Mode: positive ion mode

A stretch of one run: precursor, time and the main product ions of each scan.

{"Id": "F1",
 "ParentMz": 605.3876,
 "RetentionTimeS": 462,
 "peak_mz": [89.057,97.099,117.086,133.087,177.114,254.144,265.162,265.255,276.157,309.273,311.295,312.300,343.249,387.271,443.354,543.360,572.388,594.397,594.899,595.398,601.874,602.375,602.435,602.912,603.412,605.389],
 "h": [12,6,7,15,7,8,6,6,8,7,167,41,9,9,7,6,9,27,22,11,11,16,54,44,52,999]}

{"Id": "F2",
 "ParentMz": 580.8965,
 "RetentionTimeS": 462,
 "peak_mz": [85.101,89.058,133.084,141.167,155.100,177.112,221.132,232.131,243.155,254.140,283.260,297.276,309.282,311.294,312.299,313.301,333.190,365.265,572.385,572.888,577.900,579.363,580.895],
 "h": [20,80,133,28,29,70,20,50,20,34,25,27,31,999,182,45,22,20,136,55,26,58,296]}

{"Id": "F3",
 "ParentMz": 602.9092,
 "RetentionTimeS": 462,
 "peak_mz": [111.119,133.088,173.111,177.115,188.101,200.137,232.133,283.263,309.283,310.282,311.294,312.300,313.308,338.243,387.778,567.307,572.379,578.320,587.529,594.403,594.897,595.398,599.408,599.461,600.426,600.467,601.381,602.911],
 "h": [59,222,68,68,49,74,54,65,238,54,999,384,74,55,54,64,49,99,52,149,81,68,112,187,50,66,360,468]}

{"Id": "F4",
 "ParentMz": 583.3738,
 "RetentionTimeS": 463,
 "peak_mz": [89.057,117.089,133.085,144.077,177.114,188.105,210.118,221.134,232.132,267.265,309.280,311.295,312.296,313.305,343.247,439.250,572.381,572.889,573.388,579.869,580.364,580.899,581.395,583.375],
 "h": [19,5,24,5,10,6,14,7,6,6,8,177,37,6,9,6,12,28,10,5,17,42,38,999]}

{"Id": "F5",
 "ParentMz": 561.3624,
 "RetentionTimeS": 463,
 "peak_mz": [89.058,102.069,124.079,133.085,177.113,205.012,221.141,232.124,254.147,309.193,309.278,311.296,312.297,550.371,550.881,551.371,558.404,558.884,559.382,561.362],
 "h": [50,9,6,34,16,8,9,13,12,7,7,306,46,17,13,7,29,18,29,999]}

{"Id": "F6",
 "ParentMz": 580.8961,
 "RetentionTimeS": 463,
 "peak_mz": [89.057,109.099,133.082,135.117,166.090,177.111,199.129,221.140,232.131,254.143,267.270,276.154,309.277,311.294,312.296,313.305,343.241,377.217,421.257,572.384,572.883,573.386,577.381,577.865,579.362,580.891],
 "h": [51,32,83,39,51,29,46,30,49,32,55,49,30,999,229,35,35,67,36,212,33,67,44,39,164,290]}

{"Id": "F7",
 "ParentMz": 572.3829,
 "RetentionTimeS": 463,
 "peak_mz": [83.082,89.059,113.137,133.087,135.116,151.089,166.091,177.110,210.116,232.140,254.148,285.252,311.294,312.300,313.298,343.744,377.216,397.246,426.994,439.257,555.813,568.854,569.357,569.399,569.851,570.350,570.414,572.385],
 "h": [38,45,30,128,27,34,77,56,36,34,41,28,999,117,42,40,28,30,25,28,25,32,189,127,166,39,74,43]}

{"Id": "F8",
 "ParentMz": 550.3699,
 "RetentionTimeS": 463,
 "peak_mz": [81.071,85.100,89.058,125.135,133.087,144.078,166.089,188.105,189.112,199.126,210.117,221.142,232.126,254.143,276.154,297.281,310.293,311.296,312.298,313.302,327.210,355.310,387.276,429.244,546.832,547.336,547.390,548.659],
 "h": [33,41,90,23,86,48,51,37,27,30,48,25,41,44,24,28,26,999,197,55,22,24,25,28,27,83,27,27]}

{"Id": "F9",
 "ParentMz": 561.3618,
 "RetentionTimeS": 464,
 "peak_mz": [85.101,89.058,133.085,166.089,177.113,188.103,210.116,221.133,232.131,254.140,267.270,309.281,311.294,312.298,313.301,550.368,550.870,558.358,558.401,558.884,559.386,561.362],
 "h": [5,17,23,5,8,14,11,6,5,6,6,6,164,45,6,16,14,12,8,26,37,999]}

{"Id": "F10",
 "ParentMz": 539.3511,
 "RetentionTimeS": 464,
 "peak_mz": [89.058,131.070,133.084,177.112,215.132,221.140,243.156,254.138,311.295,312.298,313.296,528.354,528.869,529.358,536.336,536.875,537.375,539.350],
 "h": [51,13,86,39,13,24,12,16,545,80,12,17,15,11,11,24,32,999]}

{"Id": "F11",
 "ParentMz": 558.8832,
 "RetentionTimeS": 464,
 "peak_mz": [89.060,133.086,144.074,174.076,177.112,188.103,196.088,210.115,232.135,254.147,309.282,311.243,311.294,312.297,387.267,417.235,421.240,550.370,550.869,555.408,556.325,556.376,556.423,557.351],
 "h": [35,88,36,42,81,52,30,90,74,57,39,29,999,208,34,33,43,125,122,55,38,31,46,75]}

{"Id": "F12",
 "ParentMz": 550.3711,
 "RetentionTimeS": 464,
 "peak_mz": [85.099,89.058,97.097,117.089,124.073,133.087,144.076,145.122,166.086,177.113,221.140,254.140,267.269,276.155,305.167,310.282,311.295,312.299,313.301,327.129,327.201,421.238,457.311,546.845,547.339,547.861,548.337,550.375],
 "h": [77,84,37,41,38,45,57,42,56,131,36,63,47,50,31,29,999,261,85,30,42,42,29,29,85,50,41,52]}

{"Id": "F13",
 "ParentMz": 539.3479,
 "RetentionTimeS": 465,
 "peak_mz": [89.059,133.086,177.111,199.121,211.132,254.143,267.271,311.295,312.298,321.234,333.189,503.318,525.289,528.357,528.864,529.355,536.341,536.849,537.372,539.349],
 "h": [26,28,8,5,5,5,6,216,36,6,6,5,6,26,18,8,10,16,24,999]}

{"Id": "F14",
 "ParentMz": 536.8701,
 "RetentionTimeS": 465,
 "peak_mz": [85.099,89.057,133.084,166.082,177.115,188.108,210.116,232.128,296.120,307.167,309.189,309.282,311.296,312.298,327.284,343.241,377.213,395.231,493.388,526.287,527.361,528.361,528.853,533.557,536.872],
 "h": [23,26,67,32,39,63,32,34,33,25,31,23,999,129,23,48,30,53,23,27,24,166,135,23,73]}

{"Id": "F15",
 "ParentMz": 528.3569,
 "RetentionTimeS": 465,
 "peak_mz": [85.100,89.057,133.086,144.071,166.090,184.126,254.139,267.270,268.267,309.190,309.279,310.292,311.295,312.299,321.229,333.195,347.139,355.318,393.208,412.053,508.427,510.439,521.372,525.330,525.373,525.860,526.330,526.386],
 "h": [45,84,87,55,57,28,58,44,40,38,36,29,999,337,75,33,29,41,33,29,96,31,46,79,202,58,45,131]}

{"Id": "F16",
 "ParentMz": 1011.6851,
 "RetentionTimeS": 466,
 "peak_mz": [89.059,311.296,312.299,727.410,1007.721,1008.736,1011.685],
 "h": [5,42,19,8,28,15,999]}

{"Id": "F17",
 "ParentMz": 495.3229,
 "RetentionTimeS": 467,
 "peak_mz": [85.096,89.058,99.111,133.086,135.131,137.134,177.111,199.128,311.295,312.298,381.268,427.359,453.333,454.341,458.329,484.324,492.309,495.322],
 "h": [8,35,9,11,6,12,21,5,147,33,8,5,10,5,5,8,20,999]}

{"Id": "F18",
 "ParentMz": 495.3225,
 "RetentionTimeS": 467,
 "peak_mz": [89.058,109.095,123.117,124.120,153.124,167.154,182.079,207.100,221.136,230.214,239.237,241.038,248.043,249.186,251.085,267.262,297.159,311.295,312.303,313.289,425.165,453.338,454.342,484.829,492.344,492.815,493.324,495.321],
 "h": [30,9,8,7,7,7,9,7,13,8,9,7,7,7,12,9,8,147,27,9,7,16,10,9,8,15,24,999]}

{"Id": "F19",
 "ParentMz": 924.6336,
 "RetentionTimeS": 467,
 "peak_mz": [311.294,920.687,921.600,922.008,924.634],
 "h": [12,17,12,20,999]}

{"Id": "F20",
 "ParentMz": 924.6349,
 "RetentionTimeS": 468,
 "peak_mz": [311.295,312.299,639.357,920.683,922.013,924.635],
 "h": [13,10,12,19,20,999]}

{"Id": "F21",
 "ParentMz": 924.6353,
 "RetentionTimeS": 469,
 "peak_mz": [309.277,311.299,312.298,639.356,920.677,921.600,921.678,922.003,922.625,924.634],
 "h": [13,21,22,18,13,15,12,46,13,999]}

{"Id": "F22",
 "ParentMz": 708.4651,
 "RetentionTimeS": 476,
 "peak_mz": [89.058,99.078,117.089,133.086,175.133,177.108,184.076,204.153,233.179,251.183,283.261,291.225,309.280,311.293,375.258,408.238,483.370,697.468,697.972,704.501,705.293,705.503,705.986,706.494,708.466],
 "h": [25,13,30,68,38,22,12,15,19,14,17,17,19,62,13,15,12,25,34,452,16,586,151,260,999]}

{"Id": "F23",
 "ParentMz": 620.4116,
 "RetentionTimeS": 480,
 "peak_mz": [133.087,227.930,245.936,247.934,267.943,269.937,274.932,287.947,288.933,289.944,290.930,311.948,329.959,331.954,351.960,373.961,393.969,413.978,455.984,475.991,477.988,540.005,558.014,609.427,609.920,617.931,618.434,620.412],
 "h": [39,35,51,40,49,74,48,51,33,54,37,44,36,82,56,56,93,53,75,96,75,276,92,38,39,77,69,999]}

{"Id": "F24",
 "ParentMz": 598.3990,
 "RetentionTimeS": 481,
 "peak_mz": [85.098,89.058,117.088,133.085,135.103,144.077,155.100,166.088,177.113,188.108,189.117,199.133,200.132,210.115,221.132,232.124,254.144,276.153,333.191,587.402,587.908,588.410,595.389,595.430,595.922,596.420,596.696,598.397],
 "h": [15,36,12,15,7,10,14,10,19,7,8,8,9,9,7,7,11,13,7,32,23,9,9,8,54,55,12,999]}

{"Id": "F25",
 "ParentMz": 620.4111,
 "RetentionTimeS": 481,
 "peak_mz": [227.924,243.941,245.936,246.922,247.932,248.915,267.942,269.938,274.932,287.947,289.944,290.928,291.939,311.948,331.952,349.966,351.961,352.945,393.970,413.974,415.973,455.986,475.995,477.988,540.005,558.016,617.935,620.410],
 "h": [121,100,136,134,104,99,84,149,87,152,129,95,78,118,207,86,113,76,181,208,101,158,138,242,640,285,91,999]}

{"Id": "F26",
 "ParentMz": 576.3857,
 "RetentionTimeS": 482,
 "peak_mz": [89.057,99.118,133.085,134.098,166.093,177.110,199.125,210.118,221.141,232.135,254.140,336.260,337.308,358.266,377.206,378.213,402.793,439.255,439.749,440.255,565.391,565.894,566.392,566.896,573.424,573.908,574.402,576.384],
 "h": [39,7,35,8,20,23,20,15,17,13,13,14,24,10,8,7,8,14,13,9,39,17,10,7,10,37,28,999]}

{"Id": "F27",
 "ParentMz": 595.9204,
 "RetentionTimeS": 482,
 "peak_mz": [89.057,133.086,177.114,191.178,221.140,232.124,267.282,306.266,311.302,313.291,337.307,339.272,399.239,424.315,440.260,453.318,461.263,562.920,565.395,566.396,587.414,587.907,588.413,593.320,593.383,593.426,594.398,595.919],
 "h": [392,318,129,102,111,168,90,92,240,115,272,90,102,111,92,118,104,104,212,131,425,337,120,104,129,258,111,999]}

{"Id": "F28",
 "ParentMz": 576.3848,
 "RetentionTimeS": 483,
 "peak_mz": [89.057,133.085,144.074,161.116,175.147,177.113,188.099,199.123,232.128,254.141,276.156,305.160,314.247,333.180,337.306,338.314,341.346,377.234,417.237,439.250,539.287,565.403,565.891,566.396,573.433,573.908,574.410,576.384],
 "h": [20,14,12,7,7,25,8,8,11,12,12,7,8,7,19,15,7,7,7,18,7,12,30,7,14,45,37,999]}

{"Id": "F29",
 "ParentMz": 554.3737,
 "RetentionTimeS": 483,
 "peak_mz": [85.100,89.058,133.087,137.066,144.077,155.101,166.092,175.092,177.114,178.114,188.106,201.132,210.111,221.139,232.130,297.310,377.210,417.227,421.246,543.388,543.886,551.327,551.372,551.890,552.411,552.491,552.672,554.370],
 "h": [17,67,45,11,12,14,11,13,32,9,9,10,11,12,9,12,11,11,12,40,25,10,23,28,31,11,12,999]}

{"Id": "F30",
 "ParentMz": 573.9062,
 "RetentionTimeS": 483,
 "peak_mz": [83.085,85.100,89.059,96.036,133.085,159.113,165.087,166.093,188.106,210.120,232.131,298.176,309.278,336.257,336.757,337.309,439.253,439.753,440.253,525.302,556.141,565.389,565.900,566.402,571.419,571.862,572.037,573.907],
 "h": [47,73,175,46,114,64,64,51,104,182,51,65,58,73,70,160,151,83,64,64,48,170,157,72,999,72,54,391]}

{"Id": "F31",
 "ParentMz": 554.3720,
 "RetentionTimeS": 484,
 "peak_mz": [89.058,111.114,131.069,133.085,134.087,144.076,177.115,188.106,210.117,232.131,243.148,254.139,331.164,380.780,417.241,417.743,428.255,525.285,543.384,543.885,544.382,551.388,551.895,552.397,554.372],
 "h": [24,10,7,19,7,14,15,10,19,10,6,13,6,6,23,14,8,7,30,8,17,12,26,44,999]}

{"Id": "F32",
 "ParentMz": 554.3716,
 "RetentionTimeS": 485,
 "peak_mz": [89.063,133.082,144.076,177.112,188.101,199.136,203.108,210.116,254.147,298.172,336.272,339.340,358.797,379.780,385.258,395.228,402.281,417.229,480.247,481.262,525.278,543.882,544.385,551.394,551.891,552.397,552.434,554.372],
 "h": [17,15,40,40,18,14,17,33,17,17,17,17,16,14,17,19,14,14,15,21,15,25,15,33,51,41,15,999]}

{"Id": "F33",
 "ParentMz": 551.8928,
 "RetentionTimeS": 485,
 "peak_mz": [89.058,95.050,103.067,117.089,121.063,133.086,166.090,177.111,186.115,195.149,210.119,232.126,254.146,271.153,276.157,283.261,311.296,314.236,336.225,339.325,417.240,521.873,543.382,543.879,543.918,549.417,549.849,551.892],
 "h": [504,333,333,447,314,676,428,352,295,304,818,495,485,323,419,333,371,295,380,361,466,304,761,999,304,342,514,580]}

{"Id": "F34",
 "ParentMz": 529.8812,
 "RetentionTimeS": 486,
 "peak_mz": [85.102,89.057,97.101,133.085,134.094,144.075,149.136,166.091,210.119,217.100,222.136,231.178,232.129,254.146,259.251,268.212,314.237,336.188,336.758,395.224,420.349,507.295,521.368,521.867,522.366,526.857,527.392,529.884],
 "h": [229,329,188,448,163,100,110,260,138,100,100,91,294,257,94,110,116,94,150,166,128,94,329,298,113,94,999,238]}

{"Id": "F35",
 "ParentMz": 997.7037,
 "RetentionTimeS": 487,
 "peak_mz": [90.060,133.084,255.163,284.276,287.250,302.673,309.277,311.300,339.381,493.391,657.412,787.979,848.008,911.581,991.002,993.640,993.677,993.749,994.136,994.520,994.599,994.704,994.765,995.141,995.672,996.109,996.157,997.705],
 "h": [8,11,9,8,8,8,8,16,8,8,8,8,8,10,11,20,21,21,23,10,23,14,23,15,61,8,8,999]}

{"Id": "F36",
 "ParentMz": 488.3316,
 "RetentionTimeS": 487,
 "peak_mz": [86.103,89.059,101.059,133.072,133.086,134.090,137.062,139.115,153.060,155.101,165.091,169.194,188.101,209.150,210.123,232.129,233.135,235.133,254.133,329.181,351.199,363.224,381.818,470.250,475.365,481.765,485.372,488.333],
 "h": [12,29,15,14,23,11,10,11,14,12,15,11,12,13,15,10,11,14,11,15,26,14,11,12,11,13,17,999]}

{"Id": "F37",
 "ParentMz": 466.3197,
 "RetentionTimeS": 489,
 "peak_mz": [81.068,85.095,106.937,117.092,122.035,124.080,125.135,144.077,155.098,161.135,166.139,177.114,189.166,209.119,255.210,268.225,284.018,309.132,329.689,410.348,433.297,445.365,449.822,455.325,457.159,463.811,464.189,466.318],
 "h": [46,39,44,47,39,56,40,53,61,42,54,65,42,40,53,40,75,40,44,46,47,95,42,40,51,49,68,999]}

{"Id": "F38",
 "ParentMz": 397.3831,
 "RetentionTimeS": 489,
 "peak_mz": [79.054,81.067,85.100,95.085,95.098,107.086,109.101,119.082,121.099,133.090,143.082,145.097,147.112,149.139,161.138,165.194,176.981,185.137,201.171,215.180,216.184,255.176,286.919,294.061,302.310,341.318,395.368,397.384],
 "h": [92,106,192,97,109,122,117,139,164,161,75,128,136,92,117,92,86,86,111,128,78,95,78,81,103,78,184,999]}

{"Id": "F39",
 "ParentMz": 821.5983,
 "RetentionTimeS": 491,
 "peak_mz": [89.057,133.084,135.082,184.074,199.136,222.147,245.137,290.731,309.278,311.291,321.242,328.234,551.890,653.370,662.480,714.398,817.524,817.642,818.032,818.530,819.009,819.177,819.538,820.034,821.598],
 "h": [7,11,5,11,6,6,7,5,19,11,7,5,6,5,6,5,28,21,12,19,12,5,24,19,999]}

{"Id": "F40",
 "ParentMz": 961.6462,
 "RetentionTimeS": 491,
 "peak_mz": [81.060,142.127,155.109,199.130,215.122,259.156,293.231,310.275,311.294,312.295,489.359,491.373,495.292,574.361,677.380,833.546,834.510,943.584,957.080,957.604,957.695,958.085,958.606,958.679,959.110,959.156,959.622,961.644],
 "h": [27,23,22,27,29,37,23,28,56,34,56,56,38,26,29,24,22,37,24,91,75,35,70,35,33,23,77,999]}

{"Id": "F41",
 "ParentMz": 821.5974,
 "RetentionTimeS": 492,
 "peak_mz": [89.058,120.083,155.105,159.116,167.109,184.072,199.131,243.118,309.277,765.451,817.527,817.570,817.641,818.023,818.503,818.590,818.647,819.018,819.055,819.523,819.957,820.031,821.598],
 "h": [11,6,5,8,7,13,10,5,16,6,17,16,14,12,16,14,16,9,9,34,6,13,999]}

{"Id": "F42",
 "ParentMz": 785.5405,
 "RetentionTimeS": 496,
 "peak_mz": [87.042,108.084,175.132,184.070,199.137,215.126,215.150,283.263,287.145,309.279,311.293,323.256,330.399,501.264,606.560,624.569,717.451,737.510,781.496,781.544,781.998,782.465,782.526,782.587,782.989,783.522,783.992,785.539],
 "h": [17,18,32,54,24,19,15,26,15,54,38,21,17,17,15,25,20,18,26,16,30,24,29,17,52,76,36,999]}

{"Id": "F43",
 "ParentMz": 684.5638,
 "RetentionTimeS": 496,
 "peak_mz": [87.045,133.087,157.124,171.121,178.113,242.120,279.690,284.265,303.227,309.276,310.286,311.301,312.289,325.231,335.279,339.331,341.350,371.289,401.224,567.385,667.539,680.944,681.486,681.928,682.436,682.513,682.925,684.567],
 "h": [186,215,106,179,144,109,112,125,125,461,183,199,125,109,122,122,150,102,131,176,173,115,589,163,999,413,375,948]}

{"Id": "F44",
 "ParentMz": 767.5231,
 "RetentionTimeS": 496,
 "peak_mz": [117.090,121.101,135.083,175.135,199.137,204.150,206.136,215.129,233.176,234.179,237.153,262.190,291.198,309.277,311.291,323.264,763.489,763.557,764.005,764.459,764.519,764.595,764.978,765.131,765.546,765.617,765.992,767.527],
 "h": [140,40,46,87,48,50,42,42,105,61,46,45,37,92,94,71,38,50,55,109,212,49,132,51,414,53,139,999]}

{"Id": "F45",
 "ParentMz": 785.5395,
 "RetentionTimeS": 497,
 "peak_mz": [115.076,133.083,175.134,184.073,215.132,247.158,283.261,307.259,309.277,310.283,311.296,340.246,624.551,700.440,704.426,705.463,781.486,781.560,781.601,782.003,782.498,782.998,783.496,783.816,783.870,783.984,784.030,785.541],
 "h": [25,18,17,86,15,19,20,18,70,24,39,16,29,21,18,20,36,29,23,66,57,57,114,20,32,43,55,999]}

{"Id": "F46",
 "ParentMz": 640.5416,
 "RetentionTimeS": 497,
 "peak_mz": [133.085,157.090,171.135,172.141,196.990,213.164,215.036,235.151,239.166,263.153,283.266,301.073,311.287,339.229,339.323,355.173,371.235,385.234,394.416,601.423,623.515,624.527,637.380,637.463,638.414,638.456,638.900,640.537],
 "h": [112,87,187,87,95,90,92,84,84,90,92,106,157,104,118,87,95,92,98,98,439,145,190,361,481,232,98,999]}

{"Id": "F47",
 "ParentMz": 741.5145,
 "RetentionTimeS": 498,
 "peak_mz": [89.067,133.098,139.113,161.109,205.005,229.119,309.280,311.291,323.263,347.163,373.301,377.243,409.326,423.306,487.329,533.357,645.525,705.913,708.438,735.520,737.465,738.459,738.525,738.970,739.407,739.501,739.965,741.512],
 "h": [19,18,22,17,17,22,21,24,23,18,20,17,21,19,20,20,28,21,17,18,26,53,50,58,23,93,43,999]}

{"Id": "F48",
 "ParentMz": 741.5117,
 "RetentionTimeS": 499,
 "peak_mz": [87.046,115.081,117.090,127.035,133.086,215.156,249.078,309.276,311.292,323.083,323.276,423.367,432.302,465.295,539.336,661.461,731.467,737.436,737.583,737.963,738.479,738.555,738.697,738.970,739.495,739.552,739.991,741.513],
 "h": [36,35,64,37,78,48,35,110,130,36,45,39,37,34,39,33,41,45,37,70,66,67,37,89,185,72,86,999]}

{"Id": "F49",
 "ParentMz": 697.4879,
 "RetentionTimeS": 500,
 "peak_mz": [79.050,85.023,87.045,89.057,125.099,159.114,203.179,227.126,281.178,283.270,309.275,311.299,312.038,318.193,415.270,458.306,461.304,470.342,484.095,519.390,652.192,693.755,694.442,694.483,695.466,695.501,695.962,697.488],
 "h": [25,22,28,39,31,25,28,26,26,36,32,28,23,22,22,22,23,31,22,28,22,32,73,91,83,84,23,999]}

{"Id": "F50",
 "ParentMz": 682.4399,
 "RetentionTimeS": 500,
 "peak_mz": [89.064,125.095,135.114,138.012,159.120,171.138,184.073,253.216,254.224,283.257,309.273,311.291,399.748,401.244,429.271,494.321,565.956,579.336,654.214,664.491,678.503,678.942,679.462,679.579,679.954,680.071,680.480,682.435],
 "h": [71,79,89,69,67,63,101,83,69,140,136,85,61,69,63,63,61,69,65,73,95,142,999,65,550,89,585,708]}

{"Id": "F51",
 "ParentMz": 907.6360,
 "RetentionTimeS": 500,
 "peak_mz": [199.133,235.012,307.272,309.280,311.295,321.244,339.291,340.332,443.329,688.453,770.493,821.352,855.551,903.558,903.616,903.680,904.079,904.572,904.672,904.937,905.074,905.118,905.519,905.613,905.692,905.738,906.078,907.629],
 "h": [42,26,39,93,55,27,26,58,23,26,27,28,37,56,48,54,52,152,35,30,44,31,29,96,35,26,50,999]}
